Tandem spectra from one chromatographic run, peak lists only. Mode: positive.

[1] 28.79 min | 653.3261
No.	m/z (Th)	Int.
1	99.0252	0.04
2	181.0236	0.10
3	329.0927	0.18
4	369.1779	0.42
5	385.1548	0.04
6	409.0582	0.15
7	447.1634	0.13
8	485.0885	0.04
9	541.1498	0.60
10	597.2115	1.00

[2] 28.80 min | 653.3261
No.	m/z (Th)	Int.
1	369.1862	0.46
2	447.1708	0.13
3	541.1752	0.10
4	597.2303	1.00

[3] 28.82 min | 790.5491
No.	m/z (Th)	Int.
1	526.3965	0.05
2	591.5117	0.05
3	605.6826	1.00
4	692.6842	0.04
5	731.4548	0.17
6	772.7141	0.12
7	773.6227	0.08

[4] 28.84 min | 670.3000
No.	m/z (Th)	Int.
1	370.2035	0.05
2	585.2253	0.04
3	613.3433	0.14
4	614.3398	0.65
5	652.6055	0.12
6	653.3418	1.00

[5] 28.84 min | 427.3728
No.	m/z (Th)	Int.
1	101.0586	0.51
2	111.0427	1.00
3	129.0530	0.69
4	147.0627	0.05
5	269.2061	0.06
6	324.3208	0.04
7	338.3348	0.03

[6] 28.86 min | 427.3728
No.	m/z (Th)	Int.
1	111.1031	0.04
2	128.9708	0.19
3	269.1317	1.00
4	287.2351	0.24
5	409.2887	0.06
6	410.2940	0.05

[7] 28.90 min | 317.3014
No.	m/z (Th)	Int.
1	75.0683	0.31
2	93.0876	0.80
3	107.1294	0.04
4	225.2720	0.06
5	271.1851	0.05
6	299.2592	1.00
7	300.0543	0.03

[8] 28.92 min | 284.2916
No.	m/z (Th)	Int.
1	89.0007	0.01
2	93.0599	0.01
3	134.9211	0.01
4	170.1125	0.02
5	171.0203	0.03
6	178.2191	0.01
7	185.1741	0.01
8	196.0805	0.01
9	197.1326	0.02
10	200.0046	0.01
11	206.2126	0.02
12	224.0518	0.14
13	226.2550	0.06
14	242.1644	0.12
15	248.2118	0.04
16	249.2054	0.03
17	253.1721	0.02
18	266.3344	0.15
19	267.2382	0.21
20	284.2925	1.00

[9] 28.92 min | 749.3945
No.	m/z (Th)	Int.
1	97.0749	0.58
2	184.0708	1.00
3	185.0744	0.11

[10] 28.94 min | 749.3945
No.	m/z (Th)	Int.
1	183.9866	1.00
2	185.0801	0.09
3	563.5974	0.23
4	564.5404	0.47
5	651.7804	0.07
6	653.4677	0.64
7	664.2937	0.14
8	665.0618	0.07
9	675.7811	0.08
10	686.4288	0.06
11	689.3511	0.09
12	692.1622	0.07
13	698.4283	0.45
14	705.4299	0.08
15	706.2780	0.14
16	713.3995	0.10
17	714.4098	0.07
18	718.6324	0.07
19	731.2865	0.80
20	732.5266	0.29
21	737.6205	0.07
22	740.7097	0.07

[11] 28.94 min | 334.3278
No.	m/z (Th)	Int.
1	95.0845	0.36
2	109.0251	0.08
3	109.0998	0.28
4	123.1154	0.27
5	133.0869	0.07
6	133.1004	0.07
7	135.1154	0.14
8	137.1313	0.14
9	147.9122	0.07
10	149.1288	0.11
11	151.1872	0.06
12	161.0337	0.17
13	161.8662	0.07
14	163.1451	0.12
15	164.9177	0.18
16	237.2364	0.06
17	262.8463	0.08
18	281.1364	0.07
19	299.2686	0.12
20	317.2801	1.00

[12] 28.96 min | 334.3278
No.	m/z (Th)	Int.
1	136.9568	0.05
2	144.9248	0.05
3	148.9649	0.09
4	173.0736	0.05
5	178.0210	0.04
6	197.2106	0.05
7	199.1012	0.04
8	206.2131	0.06
9	207.0938	0.06
10	210.1706	0.12
11	222.2534	0.07
12	247.0189	0.05
13	250.2760	0.10
14	252.1231	0.20
15	264.3139	0.09
16	276.1201	0.04
17	278.0950	0.04
18	288.2597	0.04
19	291.2810	0.04
20	299.2104	0.61
21	316.3098	0.26
22	317.3021	1.00

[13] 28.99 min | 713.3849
No.	m/z (Th)	Int.
1	135.0786	0.08
2	149.0942	0.04
3	163.1462	0.04
4	184.0719	0.03
5	188.9644	0.05
6	189.1267	0.03
7	190.9592	0.03
8	191.1402	1.00
9	212.9997	0.08
10	214.9950	0.07
11	229.0110	0.04
12	321.1801	0.05
13	323.1958	0.08
14	369.1777	0.12
15	370.1812	0.19
16	371.1831	0.13
17	377.2419	0.05
18	448.1623	0.06
19	449.1683	0.06
20	623.2971	0.03
21	710.4784	0.03
22	711.4765	0.05

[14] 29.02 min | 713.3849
No.	m/z (Th)	Int.
1	321.0030	0.03
2	369.1599	0.04
3	370.2332	0.07
4	371.2700	0.05
5	377.3067	0.06
6	463.3854	0.04
7	584.3608	0.07
8	628.2980	0.05
9	640.2993	0.14
10	653.4265	0.13
11	654.4072	0.27
12	655.4125	1.00
13	695.4434	0.07
14	696.3608	0.59
15	710.5137	0.06
16	711.4847	0.09

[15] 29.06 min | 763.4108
No.	m/z (Th)	Int.
1	100.9722	0.04
2	106.8737	0.06
3	111.0903	0.68
4	149.8506	0.05
5	184.0707	1.00
6	185.0744	0.29
7	186.0747	0.12
8	191.1416	0.06
9	350.7298	0.04
10	373.9590	0.04
11	473.3798	0.04
12	619.5458	0.05
13	660.3552	0.04
14	665.4493	0.06
15	675.3115	0.54
16	678.5384	0.08
17	745.4471	0.05

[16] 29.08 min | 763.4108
No.	m/z (Th)	Int.
1	184.0306	0.09
2	494.2693	0.04
3	506.2452	0.05
4	546.3019	0.22
5	558.2037	0.03
6	578.5350	1.00
7	614.3775	0.03
8	634.7501	0.05
9	643.5797	0.04
10	653.3943	0.03
11	665.5687	0.09
12	678.5476	0.13
13	699.3566	0.06
14	705.0635	0.07
15	718.2767	0.07
16	719.5814	0.08
17	726.3323	0.04
18	727.2878	0.04
19	736.4603	0.13
20	745.5522	0.17
21	746.6011	0.11
22	754.3680	0.04

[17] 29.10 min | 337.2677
No.	m/z (Th)	Int.
1	109.1086	0.07
2	136.9638	0.03
3	205.1601	0.07
4	223.0958	0.04
5	277.1073	0.06
6	279.1115	0.07
7	291.2103	0.07
8	292.1807	0.09
9	293.1941	0.07
10	295.2381	0.04
11	301.2934	0.10
12	319.3109	1.00

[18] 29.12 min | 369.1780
No.	m/z (Th)	Int.
1	122.9824	0.06
2	147.0784	0.06
3	178.1960	0.05
4	180.9408	0.57
5	229.2011	0.06
6	237.1206	0.05
7	279.0645	0.05
8	281.0119	0.69
9	283.9937	0.07
10	285.2207	0.07
11	295.0949	0.08
12	299.2964	0.05
13	306.1200	0.05
14	308.9093	0.18
15	311.2851	0.07
16	313.1695	0.27
17	323.2147	0.09
18	327.1110	1.00
19	341.4225	0.05
20	350.3631	0.06
21	351.2711	0.63
22	352.0550	0.05

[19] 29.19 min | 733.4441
No.	m/z (Th)	Int.
1	184.0767	1.00
2	185.0259	0.14
3	417.1116	0.10
4	489.2206	0.11
5	490.0568	0.07
6	547.3951	0.18
7	548.3547	0.08
8	571.4630	0.07
9	593.6853	0.07
10	604.2539	0.10
11	648.2540	0.19
12	658.5763	0.08
13	659.3679	0.06
14	660.2731	0.06
15	673.7178	0.05
16	675.4812	0.06
17	698.4771	0.22
18	701.4335	0.06
19	714.6881	0.08
20	715.5908	0.40
21	716.5494	0.81
22	731.8215	0.07

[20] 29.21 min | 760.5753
No.	m/z (Th)	Int.
1	183.9728	1.00
2	281.1254	0.04
3	431.1256	0.05
4	505.2210	0.04
5	524.3699	0.07
6	525.2905	0.11
7	575.5288	0.11
8	631.3992	0.06
9	675.3765	0.09
10	697.4071	0.06
11	700.6112	0.03
12	703.4512	0.05
13	742.3480	0.06
14	743.4336	0.10

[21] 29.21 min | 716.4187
No.	m/z (Th)	Int.
1	133.0842	0.05
2	135.0789	0.14
3	149.0937	0.08
4	151.0728	0.15
5	165.0885	0.04
6	184.0707	1.00
7	191.1402	0.44
8	207.1353	0.11
9	219.1714	0.04
10	311.1366	0.05
11	337.2658	0.05
12	401.2029	0.07
13	489.2387	0.06
14	493.0511	0.11
15	494.0562	0.19
16	495.0511	0.30
17	509.0832	0.32
18	510.0870	0.45
19	511.0821	0.86
20	527.0980	0.05
21	528.0995	0.10
22	529.0955	0.14

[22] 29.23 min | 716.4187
No.	m/z (Th)	Int.
1	184.0277	0.09
2	191.1339	0.06
3	207.0666	0.43
4	285.0988	0.08
5	410.1835	1.00
6	503.3553	0.06
7	508.2992	0.06
8	509.2309	0.16
9	510.1697	0.19
10	511.1336	0.21
11	548.2130	0.47
12	604.3315	0.19
13	642.5199	0.05
14	656.4620	0.07
15	657.3911	0.06
16	660.4216	0.38
17	671.3922	0.09
18	681.4581	0.06
19	697.5508	0.05
20	698.3798	0.10
21	699.5430	0.22
22	716.4276	0.61

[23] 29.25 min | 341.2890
No.	m/z (Th)	Int.
1	85.1068	0.08
2	109.0816	0.04
3	123.0982	0.05
4	137.1172	0.06
5	149.1035	0.05
6	177.1544	0.04
7	209.0572	0.18
8	225.1299	0.06
9	227.1534	0.10
10	234.8469	0.05
11	241.2594	0.04
12	251.1100	0.11
13	253.1265	0.06
14	267.2811	0.16
15	281.1900	0.51
16	295.3404	0.06
17	299.2896	0.11
18	306.2773	0.04
19	308.1931	0.04
20	309.3185	0.13
21	323.2899	1.00
22	324.3005	0.17

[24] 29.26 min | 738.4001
No.	m/z (Th)	Int.
1	184.0710	0.01
2	191.1402	0.02
3	213.1219	0.15
4	530.2565	0.01
5	532.2701	0.01
6	548.2650	0.24
7	738.3994	1.00

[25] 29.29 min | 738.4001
No.	m/z (Th)	Int.
1	213.1023	0.04
2	530.2340	0.04
3	532.3739	0.04
4	548.2605	1.00
5	549.2802	0.13
6	719.8431	0.03
7	720.5392	0.05
8	723.4326	0.03

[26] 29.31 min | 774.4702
No.	m/z (Th)	Int.
1	183.9585	1.00
2	203.1835	0.03
3	294.0186	0.04
4	339.3871	0.04
5	504.4167	0.04
6	510.3768	0.05
7	516.3237	0.03
8	557.3022	0.05
9	601.7227	0.04
10	616.5394	0.04
11	676.7129	0.05
12	716.3229	0.08
13	721.6653	0.07
14	728.3898	0.05
15	730.4797	0.04
16	731.4833	0.12
17	732.1025	0.03
18	736.2867	0.03
19	738.4047	0.03
20	748.4894	0.07
21	756.7318	0.23
22	757.7125	0.03

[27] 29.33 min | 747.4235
No.	m/z (Th)	Int.
1	184.0241	1.00
2	185.0506	0.07
3	547.4155	0.03
4	605.6292	0.03
5	606.5778	0.07
6	649.5852	0.03
7	674.5085	0.14
8	728.4945	0.03
9	729.5962	0.10
10	730.4805	0.08

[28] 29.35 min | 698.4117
No.	m/z (Th)	Int.
1	191.1896	0.04
2	452.2249	0.17
3	508.2792	0.33
4	586.3832	0.09
5	600.5569	0.05
6	642.3239	1.00
7	653.3320	0.04
8	680.6429	0.07
9	681.6804	0.05

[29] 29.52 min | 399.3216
No.	m/z (Th)	Int.
1	128.9282	0.05
2	198.9709	0.14
3	255.1459	0.29
4	273.1913	0.09
5	287.2208	0.04
6	299.1158	1.00
7	341.2491	0.03
8	353.2992	0.47
9	355.3343	0.05
10	363.3424	0.04
11	381.2708	0.37

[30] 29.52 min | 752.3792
No.	m/z (Th)	Int.
1	102.1266	0.06
2	184.0710	0.07
3	191.1406	0.04
4	213.1219	0.11
5	506.1838	0.04
6	532.1973	0.09
7	562.2442	0.32
8	563.2492	0.04
9	696.3167	0.04
10	720.3903	0.07
11	722.3317	1.00
12	752.3775	0.53

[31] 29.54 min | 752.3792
No.	m/z (Th)	Int.
1	361.2590	0.04
2	392.2817	0.08
3	562.2740	0.37
4	563.3445	0.04
5	653.5654	0.06
6	654.6455	0.04
7	667.2290	0.04
8	693.5479	0.05
9	694.6240	0.04
10	695.5153	0.05
11	696.4196	0.09
12	709.5796	0.06
13	720.2748	0.17
14	721.1401	0.04
15	722.3182	1.00
16	724.4711	0.04
17	733.5453	0.03
18	734.5732	0.09
19	735.4558	0.11
20	737.3782	0.31
21	743.2198	0.03
22	752.3718	0.84

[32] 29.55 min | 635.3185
No.	m/z (Th)	Int.
1	159.0780	0.06
2	163.1095	0.41
3	193.0384	0.04
4	213.1608	0.04
5	215.1399	0.15
6	219.1712	0.74
7	223.0487	0.11
8	241.1917	0.13
9	243.1711	0.05
10	271.2018	0.33
11	279.1107	0.26
12	297.1207	0.04
13	335.1725	0.20
14	361.0918	0.25
15	411.0697	0.05
16	417.1529	0.06
17	467.1314	0.55
18	523.1932	1.00
19	579.2551	0.55
20	635.3165	0.16

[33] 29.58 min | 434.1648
No.	m/z (Th)	Int.
1	98.9830	1.00
2	124.9974	0.04
3	163.0579	0.04
4	184.0697	0.04
5	208.9498	0.13
6	209.9542	0.07
7	210.9468	0.17
8	211.9510	0.11
9	237.0759	0.67
10	321.9134	0.03
11	366.8654	0.04
12	380.8362	0.03

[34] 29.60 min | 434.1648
No.	m/z (Th)	Int.
1	210.9439	0.06
2	237.0076	0.26
3	319.9999	0.04
4	320.9311	0.11
5	321.8855	0.18
6	322.9183	0.18
7	323.8989	0.17
8	324.8470	0.07
9	373.7872	0.03
10	385.0426	1.00
11	416.2363	0.10
12	417.1608	0.26

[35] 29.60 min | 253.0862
No.	m/z (Th)	Int.
1	95.0842	0.11
2	108.9251	0.55
3	109.0993	0.07
4	116.9665	0.45
5	123.1151	0.08
6	126.9354	0.10
7	132.9608	0.17
8	137.0951	0.04
9	138.9910	0.05
10	150.9532	0.15
11	150.9707	0.07
12	168.9816	1.00
13	193.0004	0.11
14	195.0331	0.33
15	196.1661	0.06
16	211.0280	0.09
17	211.9099	0.06
18	217.1917	0.05
19	229.9203	1.00
20	235.1628	0.07
21	235.2010	0.06
22	239.9156	0.30

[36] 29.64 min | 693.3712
No.	m/z (Th)	Int.
1	183.9708	1.00
2	456.7716	0.08
3	505.5510	0.07
4	526.0956	0.07
5	532.1077	0.08
6	575.5519	0.12
7	578.6207	0.14
8	595.6230	0.07
9	608.0880	0.15
10	609.1734	0.13
11	617.3335	0.07
12	631.1246	0.10
13	633.5185	0.41
14	635.5498	0.13
15	657.3976	0.17
16	663.2032	0.09
17	670.9832	0.08
18	674.6333	0.27
19	675.5344	0.47
20	676.5757	0.20
21	683.9500	0.07
22	685.2308	0.11

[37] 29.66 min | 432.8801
No.	m/z (Th)	Int.
1	208.8583	0.06
2	210.9594	0.11
3	318.8813	0.11
4	320.8774	1.00
5	322.8974	0.71
6	415.2766	0.13

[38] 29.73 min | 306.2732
No.	m/z (Th)	Int.
1	108.9710	0.01
2	121.0169	0.01
3	164.9188	0.03
4	174.0041	0.01
5	177.1241	0.02
6	177.8743	0.01
7	220.0942	0.02
8	222.9736	0.04
9	227.9219	0.02
10	264.9839	0.07
11	265.9368	0.05
12	288.1909	0.01
13	306.2724	1.00

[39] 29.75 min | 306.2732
No.	m/z (Th)	Int.
1	121.0735	0.10
2	177.1094	0.16
3	178.1223	0.08
4	180.0173	0.16
5	180.9653	0.08
6	192.1942	0.11
7	200.8989	0.15
8	202.9861	0.08
9	207.1210	0.12
10	221.0047	0.15
11	246.1450	0.30
12	246.9035	0.11
13	247.9446	0.26
14	262.2911	0.10
15	263.2013	0.08
16	264.0074	0.27
17	264.8986	0.09
18	270.0153	0.12
19	278.1538	0.06
20	278.8658	0.08
21	288.2019	1.00
22	289.0683	0.74

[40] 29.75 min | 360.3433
No.	m/z (Th)	Int.
1	91.0531	0.21
2	119.0841	0.49
3	128.9509	0.04
4	164.9189	0.04
5	229.9211	0.11
6	240.2646	0.13
7	267.9374	0.03
8	268.2963	0.36
9	269.9624	0.21
10	271.9604	0.10
11	302.8414	0.03
12	318.8523	0.07
13	319.8533	0.12
14	320.8502	1.00
15	328.8478	0.03
16	330.8467	0.26

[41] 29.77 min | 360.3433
No.	m/z (Th)	Int.
1	261.8679	0.05
2	301.2747	0.04
3	324.9290	0.03
4	342.2113	0.13
5	343.2828	1.00

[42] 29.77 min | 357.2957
No.	m/z (Th)	Int.
1	106.0849	0.03
2	115.0376	0.43
3	128.9531	0.03
4	209.9112	0.05
5	227.9222	0.48
6	237.9182	0.10
7	267.9640	0.30
8	276.8125	0.10
9	286.8065	0.05
10	287.0040	0.10
11	296.2919	0.04
12	298.8419	0.04
13	316.8541	1.00
14	317.8547	0.03
15	326.8490	0.25
16	340.3532	0.14

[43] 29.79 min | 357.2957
No.	m/z (Th)	Int.
1	114.9822	0.32
2	133.0289	0.19
3	227.1623	0.20
4	245.1759	1.00
5	265.3019	0.06
6	297.1016	0.07
7	311.2590	0.05
8	315.1394	0.07
9	339.2550	0.22
10	340.2382	0.04

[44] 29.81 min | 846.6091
No.	m/z (Th)	Int.
1	528.1526	0.03
2	564.3321	0.06
3	635.4810	0.04
4	639.6282	0.04
5	652.4247	0.04
6	660.8591	0.07
7	661.6407	1.00
8	728.6002	0.04
9	759.4583	0.11
10	761.6111	0.09
11	785.4774	0.03
12	786.4395	0.05
13	787.5179	0.14
14	788.4512	0.03
15	810.5265	0.06
16	824.5197	0.04
17	828.7147	0.20
18	829.5498	0.04

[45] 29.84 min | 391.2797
No.	m/z (Th)	Int.
1	71.0837	0.06
2	113.1282	0.24
3	148.9483	0.77
4	166.9179	0.15
5	251.0170	0.04
6	260.9746	0.22
7	279.0945	1.00
8	373.2352	0.06

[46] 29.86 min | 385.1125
No.	m/z (Th)	Int.
1	95.0843	0.03
2	101.0584	0.06
3	149.0428	0.08
4	163.0583	1.00
5	181.0686	0.22
6	237.0761	0.05
7	281.0472	0.17
8	297.0421	0.04
9	299.0576	0.19
10	324.3218	0.16

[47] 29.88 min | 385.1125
No.	m/z (Th)	Int.
1	163.0383	1.00
2	281.0932	0.06
3	337.3615	0.03
4	367.2826	0.08

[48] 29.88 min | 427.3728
No.	m/z (Th)	Int.
1	101.0585	0.48
2	111.0427	1.00
3	129.0530	0.63
4	147.0631	0.05
5	269.2079	0.05
6	363.2820	0.08

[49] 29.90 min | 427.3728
No.	m/z (Th)	Int.
1	128.9628	0.12
2	269.1366	1.00
3	287.1915	0.24
4	409.2879	0.09

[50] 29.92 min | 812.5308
No.	m/z (Th)	Int.
1	184.1473	0.10
2	207.9387	1.00
3	227.2720	0.04
4	454.3235	0.07
5	456.0958	0.04
6	528.5524	0.08
7	530.3730	0.07
8	605.5935	0.86
9	622.4886	0.04
10	627.6406	0.85
11	645.4890	0.08
12	714.7388	0.76
13	725.6703	0.99
14	727.4144	0.12
15	753.3120	0.07
16	754.0171	0.04
17	756.6028	0.05
18	768.9723	0.04
19	769.6095	0.03
20	780.5914	0.07
21	794.4070	0.18
22	795.4424	0.19

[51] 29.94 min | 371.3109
No.	m/z (Th)	Int.
1	111.0023	0.04
2	129.0023	0.23
3	146.9498	0.22
4	194.9555	0.12
5	241.0994	0.34
6	253.1880	0.03
7	259.1425	1.00
8	295.0697	0.05
9	311.1900	0.07
10	328.9809	0.44
11	329.9868	0.03
12	353.2357	0.22
13	354.2797	0.05
14	355.0549	0.55

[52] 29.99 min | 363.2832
No.	m/z (Th)	Int.
1	99.0507	0.24
2	148.9629	0.24
3	195.1509	0.05
4	246.1930	0.04
5	247.0739	1.00
6	265.0730	0.23
7	303.0717	0.08
8	307.1246	0.06
9	319.1683	0.03
10	345.2051	0.32
11	346.1979	0.07

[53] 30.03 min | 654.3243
No.	m/z (Th)	Int.
1	311.1369	0.03
2	369.2196	0.10
3	370.2737	0.10
4	448.3833	0.05
5	454.3186	0.03
6	524.1679	0.04
7	542.2148	0.03
8	569.4318	0.16
9	581.1167	0.03
10	591.2869	0.05
11	594.0217	0.03
12	596.5193	0.04
13	598.3514	0.06
14	610.2280	0.07
15	631.9909	0.04
16	636.0167	0.04
17	637.3290	1.00

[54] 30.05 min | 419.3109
No.	m/z (Th)	Int.
1	127.1693	0.49
2	149.1160	0.17
3	155.1007	0.04
4	195.1766	0.04
5	221.1271	0.06
6	265.2786	0.10
7	275.1254	1.00
8	293.2209	0.40
9	297.2565	0.11
10	334.9411	0.03
11	359.0769	0.10
12	361.2712	0.03
13	363.2978	0.03
14	375.2744	0.03
15	383.3558	0.04
16	401.2896	0.41
17	402.4514	0.05

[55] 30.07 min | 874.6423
No.	m/z (Th)	Int.
1	689.7412	1.00
2	787.5958	0.18
3	789.1067	0.06
4	815.8560	0.09
5	830.5886	0.04
6	856.7617	0.06
7	857.7640	0.04

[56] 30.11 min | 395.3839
No.	m/z (Th)	Int.
1	95.0844	0.42
2	97.1000	0.52
3	107.0842	0.04
4	109.0998	1.00
5	111.1154	0.58
6	121.0996	0.05
7	123.1152	0.69
8	125.1307	0.25
9	127.1101	0.16
10	135.1152	0.07
11	137.1306	0.46
12	149.1304	0.22
13	151.1459	0.52
14	163.1461	0.07
15	165.1615	0.17
16	177.1612	0.09
17	179.1770	0.09
18	191.1766	0.22
19	193.1917	0.12
20	233.2233	0.08
21	359.3637	0.04
22	395.3809	0.09

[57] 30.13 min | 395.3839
No.	m/z (Th)	Int.
1	95.1037	0.29
2	109.0857	0.52
3	111.1270	0.36
4	123.0662	0.44
5	125.1035	0.46
6	137.1135	0.40
7	151.1149	0.76
8	165.1033	0.49
9	179.1872	0.29
10	191.1548	0.36
11	193.1672	0.68
12	207.2188	0.14
13	233.2542	0.33
14	235.2141	0.31
15	249.2458	0.18
16	275.2844	0.28
17	317.3575	0.19
18	335.3141	0.18
19	351.3401	0.28
20	359.3825	0.71
21	377.3395	1.00
22	378.3066	0.23

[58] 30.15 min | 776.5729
No.	m/z (Th)	Int.
1	184.0322	0.27
2	185.1247	0.08
3	186.0593	0.05
4	309.2489	0.07
5	369.3175	0.04
6	387.3539	0.04
7	506.9884	0.04
8	513.2278	0.06
9	522.4028	0.14
10	558.3552	0.07
11	591.6315	1.00
12	617.5324	0.08
13	633.6475	0.06
14	678.6167	0.11
15	691.4312	0.08
16	724.5514	0.06
17	731.3580	0.07
18	732.6111	0.07
19	733.6841	0.05
20	739.2134	0.06
21	758.6045	0.55
22	759.5370	0.12

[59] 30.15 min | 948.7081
No.	m/z (Th)	Int.
1	97.1000	0.11
2	111.1152	0.04
3	117.0892	0.14
4	131.0688	0.05
5	133.0842	1.00
6	177.1096	0.23
7	248.2813	0.03
8	679.1017	0.03

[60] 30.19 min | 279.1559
No.	m/z (Th)	Int.
1	149.0218	0.10
2	155.0884	0.04
3	163.1957	0.05
4	167.0625	0.16
5	179.1197	0.05
6	186.7757	0.04
7	191.0968	0.06
8	205.0850	1.00
9	219.2481	0.06
10	221.2377	0.04
11	222.9072	0.03
12	233.2751	0.13
13	235.2510	0.08
14	237.1483	0.07
15	243.1670	0.19
16	251.1472	0.03
17	261.3174	0.44

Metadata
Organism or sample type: Homo sapiens
MS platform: LTQ Orbitrap Velos
Strain: Calu-3
Method: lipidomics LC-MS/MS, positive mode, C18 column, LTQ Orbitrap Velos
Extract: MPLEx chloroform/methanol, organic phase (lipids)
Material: cultured lung cells, lipid extract
Time: 0 h
Treatment: pandemic H1N1 influenza virus (Cal04)
Project: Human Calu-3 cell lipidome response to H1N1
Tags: omics, lipidomics, H7N9
